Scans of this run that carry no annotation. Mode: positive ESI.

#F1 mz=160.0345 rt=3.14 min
116.0050 : 100%
125.0104 : 18%
106.9998 : 13%
117.0027 : 12%
81.0174 : 7%
86.0038 : 6%
79.0216 : 6%
95.0090 : 5%
82.0206 : 5%
80.0249 : 5%
118.0012 : 3%
126.0083 : 2%

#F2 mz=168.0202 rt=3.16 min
78.0138 : 100%
79.0216 : 87%
108.0164 : 81%
62.9906 : 60%
138.0180 : 58%
123.9913 : 56%
124.9913 : 45%
150.9511 : 44%
61.0113 : 25%
62.0192 : 24%
84.9600 : 21%
134.9560 : 20%
144.9873 : 20%
152.9666 : 18%

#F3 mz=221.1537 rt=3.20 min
152.9517 : 100%
161.0016 : 100%
170.9617 : 66%
154.9668 : 60%
198.9563 : 48%
79.0215 : 45%
197.9579 : 28%
150.9510 : 27%
205.9823 : 26%
159.0061 : 24%
61.0113 : 18%
196.9552 : 18%
221.1525 : 18%
169.9644 : 17%

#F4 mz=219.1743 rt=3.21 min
159.0063 : 100%
150.9508 : 39%
196.9560 : 32%
134.9557 : 21%
152.9662 : 21%
168.9617 : 17%
178.9457 : 17%
61.0112 : 14%
219.1744 : 9%
200.9992 : 8%
79.0215 : 5%
90.9479 : 3%
72.9374 : 2%

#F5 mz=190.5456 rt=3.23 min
160.0113 : 100%
151.0057 : 83%
149.0231 : 59%
79.0215 : 20%
59.0497 : 19%
130.0092 : 18%
150.0266 : 14%
115.0754 : 11%
179.9526 : 10%
142.0013 : 10%
80.0960 : 7%
115.0038 : 7%
70.9874 : 6%

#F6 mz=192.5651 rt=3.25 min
130.0098 : 100%
150.9513 : 54%
61.0113 : 45%
168.9617 : 44%
121.0045 : 40%
79.0216 : 33%
139.0152 : 33%
114.0913 : 31%
59.0498 : 27%
56.9654 : 21%
120.9401 : 14%
62.0189 : 14%
142.0192 : 13%
92.9178 : 11%

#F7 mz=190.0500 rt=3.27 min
160.0115 : 100%
151.0062 : 93%
149.0233 : 74%
79.0216 : 12%
130.0095 : 10%
121.9662 : 7%
152.9883 : 6%
57.0706 : 6%
95.0094 : 6%
137.0080 : 5%
132.9959 : 5%
139.0153 : 4%
77.8819 : 4%
74.8731 : 4%

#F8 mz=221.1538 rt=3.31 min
161.0024 : 100%
152.9513 : 79%
170.9619 : 60%
198.9562 : 40%
154.9666 : 38%
79.0217 : 37%
159.0067 : 32%
122.9404 : 24%
179.9487 : 20%
150.9510 : 18%
197.9577 : 16%
111.0803 : 16%
61.0112 : 15%
134.9559 : 14%

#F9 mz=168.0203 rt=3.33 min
78.0139 : 100%
108.0165 : 97%
79.0217 : 93%
124.9915 : 62%
138.0181 : 61%
62.9906 : 54%
123.9914 : 47%
150.9510 : 45%
62.0192 : 30%
61.0113 : 26%
84.9600 : 23%
134.9560 : 20%
152.9667 : 20%
134.9196 : 18%

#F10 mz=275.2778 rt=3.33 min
275.2768 : 100%
215.9541 : 13%
196.9504 : 13%
151.9586 : 13%
214.9604 : 12%
88.0759 : 7%
213.9596 : 7%
106.0860 : 7%
108.9585 : 7%
90.9477 : 6%
152.9595 : 6%
105.9174 : 6%
72.9375 : 6%
210.9192 : 5%

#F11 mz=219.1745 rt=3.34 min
159.0062 : 100%
150.9507 : 34%
196.9560 : 33%
152.9665 : 23%
134.9557 : 22%
178.9454 : 16%
168.9612 : 16%
61.0111 : 13%
219.1733 : 9%
200.9988 : 8%
79.0214 : 5%
192.9619 : 3%
194.9152 : 2%
84.9597 : 2%

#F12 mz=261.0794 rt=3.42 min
192.9620 : 100%
237.9592 : 67%
193.9702 : 55%
196.9561 : 17%
178.9455 : 16%
154.9467 : 14%
150.9512 : 10%
61.0113 : 10%
79.0216 : 9%
226.9085 : 8%
143.1833 : 7%
50.9298 : 5%
50.9875 : 5%

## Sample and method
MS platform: LTQ Orbitrap
Preparation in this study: Purified compounds analysed on an LTQ Orbitrap in positive mode.
Sample: material: purified plant natural compounds; run type: standard; method: LTQ Orbitrap, positive mode
Dataset: MSMS-Chooser-[PF077-STDS-01]
MassIVE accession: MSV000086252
